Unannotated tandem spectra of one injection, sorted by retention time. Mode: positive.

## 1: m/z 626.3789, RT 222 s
mz,intensity
89.057,27
131.068,7
133.083,31
134.090,6
155.097,7
177.111,18
199.123,12
221.138,12
615.362,13
615.863,11
623.034,100
623.869,10
624.041,34
624.370,19

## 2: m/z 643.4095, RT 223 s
mz,intensity
89.059,53
131.070,10
133.084,54
177.110,24
221.136,20
265.160,10
276.154,9
634.893,41
635.397,39
635.897,14
637.375,27
637.868,13
638.373,11
643.408,100

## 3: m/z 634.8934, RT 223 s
mz,intensity
87.041,16
89.058,100
133.084,89
155.098,13
177.112,54
221.138,17
243.148,18
252.164,17
254.139,16
295.691,16
309.192,15
626.389,17
633.348,16
634.902,19

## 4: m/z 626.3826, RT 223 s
mz,intensity
89.058,27
133.083,37
155.102,6
177.109,23
199.124,6
221.137,9
287.951,6
541.007,14
622.031,8
622.966,6
623.033,100
623.869,19
624.035,28
624.386,7

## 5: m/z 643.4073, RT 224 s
mz,intensity
89.057,76
124.084,34
131.070,34
133.079,65
175.095,20
177.108,72
188.101,22
221.137,55
276.155,27
626.385,22
634.897,100
635.396,29
637.373,42
643.404,83

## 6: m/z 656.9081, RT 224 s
mz,intensity
89.057,81
117.089,23
133.082,100
177.112,48
199.122,13
210.115,16
221.137,13
223.151,14
243.149,20
648.390,13
653.379,15
653.873,15
655.357,25
656.915,21

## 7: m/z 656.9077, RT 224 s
mz,intensity
87.043,23
89.057,81
133.085,100
175.095,19
177.111,42
188.106,23
221.138,18
243.150,26
265.162,20
309.195,22
648.391,18
653.377,29
655.350,48
656.912,37

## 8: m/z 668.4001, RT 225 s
mz,intensity
89.058,81
133.083,100
177.110,53
221.139,17
243.150,23
656.907,29
657.408,24
659.382,16
659.895,25
660.383,17
665.420,59
665.913,42
666.421,19
668.404,63

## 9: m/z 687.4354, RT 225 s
mz,intensity
89.058,55
133.085,80
144.077,13
166.089,13
177.113,24
221.137,20
232.135,15
670.414,12
670.906,12
678.922,59
679.427,51
679.937,17
681.401,36
687.439,100

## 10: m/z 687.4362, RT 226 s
mz,intensity
89.058,38
133.084,54
166.092,9
177.112,18
221.138,13
265.161,9
340.215,11
353.216,9
678.918,38
679.413,14
679.918,9
681.399,23
681.907,10
687.433,100

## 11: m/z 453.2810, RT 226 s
mz,intensity
80.052,25
89.059,84
102.063,27
124.078,29
131.068,21
133.083,99
144.074,27
146.092,34
155.098,30
177.111,39
199.122,19
210.117,32
215.125,100
221.135,27

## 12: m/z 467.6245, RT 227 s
mz,intensity
80.051,19
87.042,24
89.058,38
102.066,22
124.079,17
133.083,80
146.093,16
177.109,42
188.103,15
199.123,21
215.125,100
221.138,19
435.261,22
453.272,19

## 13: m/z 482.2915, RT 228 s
mz,intensity
89.058,100
102.067,14
124.079,15
133.084,58
144.075,14
155.098,19
166.089,12
177.109,70
185.118,11
188.102,13
199.121,13
221.137,18
265.166,18
327.201,10

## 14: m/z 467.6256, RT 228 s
mz,intensity
89.058,89
102.066,23
133.085,46
146.090,10
155.098,38
166.090,15
177.111,23
199.122,13
215.125,100
232.133,11
259.152,17
303.176,15
435.261,29
453.274,17

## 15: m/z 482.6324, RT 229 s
mz,intensity
80.054,18
87.042,11
89.058,70
102.066,16
124.080,15
133.084,100
146.091,27
155.097,27
166.087,12
177.111,43
178.112,10
188.103,17
215.125,28
221.137,32

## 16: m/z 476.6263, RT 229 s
mz,intensity
80.052,27
87.044,16
89.058,100
102.067,58
111.071,9
124.077,29
133.084,98
146.091,18
155.096,53
177.109,37
188.104,8
199.127,17
210.114,7
265.166,7

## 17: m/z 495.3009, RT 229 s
mz,intensity
80.053,16
87.043,25
89.058,92
124.079,25
133.084,68
144.075,16
155.098,18
177.110,100
185.115,15
188.101,26
199.123,31
215.128,18
243.153,31
265.159,17

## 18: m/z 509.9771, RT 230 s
mz,intensity
89.058,94
117.090,33
124.080,33
133.085,88
155.097,38
177.111,73
188.101,40
199.124,32
210.112,42
215.125,100
221.142,63
259.154,42
320.182,31
497.300,42

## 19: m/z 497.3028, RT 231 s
mz,intensity
80.054,30
87.041,19
89.058,59
111.071,13
124.079,15
133.085,49
166.088,12
177.110,53
188.101,11
199.125,33
215.126,100
221.137,34
259.151,18
479.283,33

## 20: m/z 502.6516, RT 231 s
mz,intensity
80.052,16
87.042,12
89.058,72
124.081,28
131.068,15
133.084,100
146.092,11
166.090,12
177.111,42
178.115,16
199.118,10
210.118,11
221.137,21
265.138,11

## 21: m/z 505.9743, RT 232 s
mz,intensity
80.053,33
87.042,22
89.058,100
102.066,28
111.073,7
124.080,22
133.084,90
146.091,10
155.096,22
166.089,13
177.112,27
199.120,12
210.113,10
221.136,28

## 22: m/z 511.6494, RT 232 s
mz,intensity
89.058,80
124.081,15
133.084,52
146.094,22
155.098,26
166.091,23
177.109,38
199.123,20
215.126,100
221.137,18
265.164,12
303.177,18
479.281,27
497.292,32

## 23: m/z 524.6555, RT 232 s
mz,intensity
89.059,95
133.083,100
155.098,12
166.087,25
168.106,13
177.111,72
188.103,28
190.120,13
210.109,13
221.135,45
254.142,15
287.160,13
353.208,18
518.972,14

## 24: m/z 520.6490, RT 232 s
mz,intensity
87.042,16
89.057,87
102.067,24
124.080,41
133.083,100
146.094,27
155.096,15
166.087,14
177.110,70
188.100,14
199.122,18
221.134,26
243.150,18
265.143,13

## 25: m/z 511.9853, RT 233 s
mz,intensity
80.053,26
89.056,56
124.080,17
133.084,89
166.088,24
177.110,39
188.106,17
199.129,17
215.125,100
216.132,15
219.120,13
221.140,21
479.284,23
497.296,42

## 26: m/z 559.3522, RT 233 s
mz,intensity
89.057,11
133.085,11
177.110,6
215.126,100
216.129,11
259.151,16
303.177,11
347.202,7
391.226,4
523.308,23
541.322,26
542.320,9
557.306,7
559.356,17

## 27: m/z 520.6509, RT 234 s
mz,intensity
80.052,22
89.058,60
102.066,34
117.088,17
124.078,31
133.084,100
134.088,17
146.088,12
155.099,34
177.109,62
178.115,15
221.136,32
243.158,15
265.161,15

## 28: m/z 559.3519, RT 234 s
mz,intensity
89.059,7
125.095,5
133.084,14
177.108,4
197.117,4
215.125,100
216.129,11
259.152,21
303.179,14
347.207,8
523.310,18
524.318,9
541.322,22
559.350,19

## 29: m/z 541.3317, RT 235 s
mz,intensity
87.045,14
89.057,97
102.065,17
124.078,30
133.083,56
146.092,25
166.078,15
177.110,48
215.126,100
235.786,15
263.150,21
265.162,37
523.313,16
524.311,16

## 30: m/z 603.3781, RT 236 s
mz,intensity
89.058,6
133.084,9
171.100,3
177.108,3
215.126,100
216.127,13
259.151,15
303.178,13
347.205,6
567.338,17
568.340,4
585.341,18
586.352,8
603.382,18

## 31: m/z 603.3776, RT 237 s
mz,intensity
89.058,13
133.084,14
197.115,5
215.125,100
216.128,15
259.154,13
303.179,15
347.200,6
567.341,12
568.340,6
585.348,23
586.354,8
601.335,6
603.381,20

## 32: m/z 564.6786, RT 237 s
mz,intensity
80.055,13
87.042,9
89.057,47
124.081,26
133.084,100
155.094,22
166.091,9
175.093,7
177.110,44
199.126,24
221.134,21
265.159,7
358.168,6
546.019,7

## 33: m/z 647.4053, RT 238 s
mz,intensity
89.058,6
133.082,14
177.111,7
215.125,100
216.130,18
241.141,4
259.153,12
303.176,16
347.203,9
479.288,4
611.362,12
612.387,5
629.375,20
647.404,28

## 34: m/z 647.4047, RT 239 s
mz,intensity
89.059,8
125.093,6
133.083,8
215.125,100
216.130,13
259.151,16
260.152,5
303.179,12
304.183,6
347.201,5
611.362,10
629.371,14
630.373,6
647.403,29

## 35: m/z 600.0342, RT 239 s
mz,intensity
89.058,100
133.086,80
155.097,9
168.105,10
177.110,35
210.113,14
215.125,71
232.127,18
243.146,22
259.151,13
265.162,9
281.163,9
524.315,10
585.346,11

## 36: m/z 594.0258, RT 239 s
mz,intensity
80.052,15
87.042,38
89.057,100
102.066,19
124.078,20
133.084,95
146.095,11
155.098,16
177.110,57
199.118,24
221.138,37
243.148,29
265.163,12
287.172,13

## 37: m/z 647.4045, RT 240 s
mz,intensity
89.059,8
125.094,4
133.084,11
177.109,7
215.125,100
216.129,16
241.139,5
259.152,23
260.155,4
303.177,17
347.205,9
611.360,11
629.376,11
647.407,28

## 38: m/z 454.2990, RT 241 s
mz,intensity
80.052,7
95.083,11
109.098,13
133.085,26
170.058,8
185.783,10
199.131,100
233.072,7
243.156,10
321.189,8
331.209,16
393.211,13
419.262,32
434.170,9

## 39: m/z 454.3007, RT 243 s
mz,intensity
89.059,11
124.080,5
177.111,16
189.057,5
199.130,100
200.139,8
211.131,7
325.100,5
331.208,13
409.203,5
419.260,18
427.264,7
437.069,5
437.274,5

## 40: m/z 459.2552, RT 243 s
mz,intensity
124.077,6
143.105,5
177.107,5
199.120,11
212.133,6
299.186,4
318.693,6
325.204,6
337.197,5
435.854,6
456.261,4
457.236,5
457.320,4
459.257,100

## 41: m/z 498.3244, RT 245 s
mz,intensity
87.044,4
89.058,20
124.078,7
133.082,6
155.102,5
177.113,11
199.131,100
200.135,7
201.147,3
229.139,6
243.156,4
418.209,4
463.294,20
498.328,18

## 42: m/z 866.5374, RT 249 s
mz,intensity
89.057,40
132.989,12
133.081,17
177.128,14
215.128,100
259.149,18
282.159,14
303.179,20
347.198,22
377.231,13
683.239,13
767.505,12
858.564,14
866.534,78

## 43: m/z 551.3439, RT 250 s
mz,intensity
87.041,7
89.053,8
102.062,6
133.082,23
145.086,7
155.101,7
166.092,7
199.129,100
200.138,12
206.781,7
229.135,9
252.814,8
548.305,15
549.313,19

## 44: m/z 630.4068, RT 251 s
mz,intensity
87.043,8
89.058,13
102.067,8
133.084,30
175.085,10
199.131,100
200.132,13
207.048,8
255.147,8
459.534,8
467.215,7
531.365,7
594.669,8
630.400,80

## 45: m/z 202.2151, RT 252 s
mz,intensity
85.101,6
111.108,5
120.946,6
177.972,5
184.203,20
184.959,4
197.006,6
202.214,100

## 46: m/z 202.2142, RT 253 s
mz,intensity
113.940,7
143.981,5
155.971,13
174.147,7
178.951,9
178.999,8
184.202,9
202.216,100

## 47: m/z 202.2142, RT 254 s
mz,intensity
116.971,3
140.140,3
153.002,4
159.948,5
184.203,10
202.216,100

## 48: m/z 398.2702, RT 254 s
mz,intensity
89.055,7
118.890,8
120.084,10
133.082,19
133.975,11
143.104,100
144.107,7
277.091,6
356.232,8
376.001,6
377.024,7
381.244,39
382.223,6
398.274,11

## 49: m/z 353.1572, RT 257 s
mz,intensity
94.071,7
117.064,9
133.104,11
151.106,14
173.089,10
188.045,7
211.127,6
227.075,7
234.126,6
235.133,10
293.134,15
298.229,6
351.172,8
353.152,100

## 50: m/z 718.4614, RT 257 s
mz,intensity
89.058,9
133.082,11
154.028,8
177.112,9
197.150,7
199.130,100
200.132,13
219.115,9
229.143,8
243.158,15
309.191,11
413.082,7
460.324,7
718.465,63

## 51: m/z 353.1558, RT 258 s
mz,intensity
91.055,9
99.084,8
133.066,9
133.095,10
151.109,21
161.135,8
175.109,12
195.119,13
208.847,8
221.975,7
233.108,16
235.129,16
294.149,9
353.152,100

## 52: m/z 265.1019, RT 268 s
mz,intensity
81.065,6
120.930,4
136.987,6
138.993,6
189.043,5
218.862,5
219.090,6
237.941,7
241.007,6
249.055,7
249.199,10
263.245,7
265.104,100

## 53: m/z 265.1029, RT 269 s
mz,intensity
115.109,13
135.098,9
226.873,6
230.021,5
265.101,100

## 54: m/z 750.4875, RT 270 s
mz,intensity
89.058,12
120.086,6
143.104,56
195.138,7
215.177,8
233.075,9
266.165,7
275.196,7
367.188,6
450.764,6
451.212,8
561.223,7
717.231,6
750.482,100

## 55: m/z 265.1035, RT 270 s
mz,intensity
123.078,79
134.066,62
193.080,74
193.965,100
229.151,88

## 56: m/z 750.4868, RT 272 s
mz,intensity
89.059,27
133.084,50
143.105,100
145.015,12
198.024,10
265.165,11
344.242,13
364.101,10
465.302,10
565.625,10
593.377,17
669.409,10
741.905,10
750.490,74

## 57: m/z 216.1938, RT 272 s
mz,intensity
102.969,3
111.112,3
133.070,5
151.140,3
155.139,4
156.173,10
157.155,6
159.027,3
174.183,100
175.189,8
178.996,4
184.953,3
198.184,8
216.193,86

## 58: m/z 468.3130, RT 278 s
mz,intensity
151.096,6
169.119,100
210.181,6
215.125,6
218.193,7
287.119,7
317.161,6
371.085,7
407.104,6
407.163,7
422.909,8
445.069,6
451.290,16
468.317,14

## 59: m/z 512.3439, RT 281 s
mz,intensity
88.047,7
89.056,9
133.083,7
147.068,6
169.120,100
177.117,5
251.128,6
295.084,6
422.720,6
455.265,6
456.249,6
495.321,9
496.315,10
512.346,24

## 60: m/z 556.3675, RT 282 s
mz,intensity
133.083,22
167.145,8
169.120,100
170.126,39
177.096,8
177.112,10
197.177,9
210.112,10
221.138,15
257.048,12
283.168,8
363.728,8
381.198,9
539.332,25

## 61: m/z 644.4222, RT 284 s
mz,intensity
89.058,22
133.082,19
168.144,10
169.120,100
170.126,14
210.118,11
227.146,14
284.188,12
482.683,14
527.253,10
591.710,11
627.396,37
628.422,10
644.425,61

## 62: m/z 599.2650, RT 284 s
mz,intensity
133.084,28
169.098,15
169.121,100
170.126,16
213.144,18
225.186,10
227.139,11
235.795,10
340.267,10
347.142,12
384.708,10
512.941,10
587.331,9
597.284,16

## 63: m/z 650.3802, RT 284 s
mz,intensity
89.058,40
203.127,28
226.097,34
233.121,28
326.161,35
327.239,29
363.199,29
413.224,28
489.124,30
505.963,33
536.010,33
577.351,42
648.253,31
650.381,100

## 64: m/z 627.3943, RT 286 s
mz,intensity
80.055,16
133.083,25
164.963,11
169.119,27
196.137,11
208.138,11
221.016,11
331.967,11
395.970,15
479.012,10
479.165,11
566.036,13
578.733,15
624.034,100

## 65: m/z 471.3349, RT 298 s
mz,intensity
89.058,3
133.084,3
171.136,100
172.140,11
453.305,18
454.309,5
471.335,4

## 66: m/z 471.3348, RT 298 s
mz,intensity
89.058,2
133.084,3
171.136,100
172.139,10
453.304,17
454.309,5
471.334,4

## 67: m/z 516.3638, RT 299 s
mz,intensity
89.058,4
133.084,5
171.136,100
172.140,12
177.110,3
497.331,20
498.332,4
514.358,26

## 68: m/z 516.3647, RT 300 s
mz,intensity
89.058,4
133.083,4
171.136,100
172.140,11
177.109,2
497.331,21
498.334,5
514.358,23

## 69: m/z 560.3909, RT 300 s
mz,intensity
89.058,4
133.084,5
171.136,100
172.140,10
177.110,3
541.358,27
542.362,7
558.385,61
560.393,3

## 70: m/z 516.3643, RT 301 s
mz,intensity
89.058,5
133.084,4
171.136,100
172.140,11
177.111,3
497.331,21
498.335,5
514.358,25

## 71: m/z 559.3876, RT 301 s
mz,intensity
89.058,5
133.084,5
171.136,100
172.140,10
177.110,2
541.358,21
542.362,6
559.388,15

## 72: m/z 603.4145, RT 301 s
mz,intensity
89.058,5
133.084,6
171.136,100
172.139,11
177.110,2
585.384,17
586.387,5
603.415,18

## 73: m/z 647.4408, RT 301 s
mz,intensity
89.058,6
133.084,7
171.136,100
172.139,10
177.108,3
629.411,14
630.413,5
647.441,21

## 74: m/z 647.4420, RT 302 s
mz,intensity
89.058,6
133.084,8
171.136,100
172.140,10
177.110,4
629.411,21
630.416,5
647.441,33

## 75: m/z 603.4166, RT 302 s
mz,intensity
89.058,5
133.084,7
171.136,100
172.139,11
177.111,3
585.385,17
586.388,6
603.415,19

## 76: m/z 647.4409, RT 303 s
mz,intensity
89.058,5
133.084,6
171.136,100
172.139,10
177.109,3
629.410,20
630.415,6
647.441,35

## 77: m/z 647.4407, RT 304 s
mz,intensity
89.058,6
133.084,6
171.136,100
172.140,10
629.411,11
630.414,4
647.440,19

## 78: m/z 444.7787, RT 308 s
mz,intensity
89.058,6
93.069,2
127.110,3
133.080,4
166.085,3
171.136,100
172.139,8
175.079,2
177.110,4
215.162,3
221.136,5
295.185,4
304.304,3
429.119,2

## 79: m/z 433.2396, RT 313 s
mz,intensity
107.082,4
119.060,3
119.084,100
120.087,9
129.052,4
133.063,4
135.078,57
136.079,5
147.066,5
281.135,15
387.147,3
405.160,6
415.210,36
416.215,8

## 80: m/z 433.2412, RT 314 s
mz,intensity
107.085,8
119.083,100
120.087,9
129.054,5
135.078,32
147.064,6
277.002,3
281.134,22
282.138,3
405.162,6
415.211,52
416.215,13
428.174,4
430.133,3

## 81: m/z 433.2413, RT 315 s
mz,intensity
107.084,7
111.039,4
119.084,100
120.087,5
129.054,8
135.078,45
147.060,4
281.135,12
282.138,4
387.147,4
405.160,12
415.213,32
416.209,14
423.171,4

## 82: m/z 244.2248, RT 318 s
mz,intensity
87.042,7
96.890,6
97.098,8
184.175,6
184.208,6
202.215,100
203.220,11
214.087,6
220.881,6
225.146,6
226.213,19
244.225,96

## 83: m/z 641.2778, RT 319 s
mz,intensity
133.082,6
171.111,7
199.147,22
259.167,14
339.199,5
459.233,8
461.212,6
519.267,6
521.231,13
579.287,11
581.253,20
582.260,8
639.295,42
641.278,100

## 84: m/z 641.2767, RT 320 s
mz,intensity
199.146,29
200.151,10
259.169,11
323.255,8
339.190,7
341.180,8
459.233,8
461.219,8
521.239,11
579.280,23
581.254,15
582.263,8
639.305,77
641.278,100

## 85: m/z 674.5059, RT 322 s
mz,intensity
133.081,21
145.102,21
175.133,18
197.154,35
253.214,17
323.178,17
325.931,15
357.152,22
359.144,19
396.066,15
553.347,21
670.383,19
672.477,19
674.510,100

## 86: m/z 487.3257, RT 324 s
mz,intensity
133.100,14
135.111,11
187.148,18
209.105,12
227.202,14
245.191,12
247.169,11
293.208,15
353.230,22
413.251,20
419.182,21
485.274,30
485.315,29
487.326,100

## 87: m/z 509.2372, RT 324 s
mz,intensity
202.094,7
231.107,7
249.178,7
269.172,10
270.215,7
319.139,7
329.171,9
366.897,7
369.230,12
389.194,11
449.211,11
489.815,9
506.302,7
509.231,100

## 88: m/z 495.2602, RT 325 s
mz,intensity
107.073,20
119.083,32
133.100,25
171.135,73
175.148,100
215.180,27
233.182,19
235.175,32
257.154,28
315.189,30
375.214,22
435.227,31
437.223,46
493.241,37

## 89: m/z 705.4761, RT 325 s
mz,intensity
143.084,6
147.114,8
149.057,9
185.134,6
195.137,6
211.149,7
215.177,6
247.168,8
248.168,6
340.276,8
357.277,100
358.277,7
375.276,6
703.408,7

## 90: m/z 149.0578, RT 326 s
mz,intensity
105.031,10
107.081,6
119.060,5
130.927,5
149.059,100

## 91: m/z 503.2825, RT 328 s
mz,intensity
149.138,5
187.145,6
205.161,4
247.165,8
341.231,5
363.306,4
368.207,5
399.127,10
435.151,6
439.161,5
458.173,5
459.174,5
500.327,6
503.281,100

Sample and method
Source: Homo sapiens
Mass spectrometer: maXis
Study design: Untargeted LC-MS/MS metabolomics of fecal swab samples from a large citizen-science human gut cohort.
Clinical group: unhealthy (not otherwise specified)
Material: feces
Extract: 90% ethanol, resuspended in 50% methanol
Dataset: AmericanGut3K dataset
Accession: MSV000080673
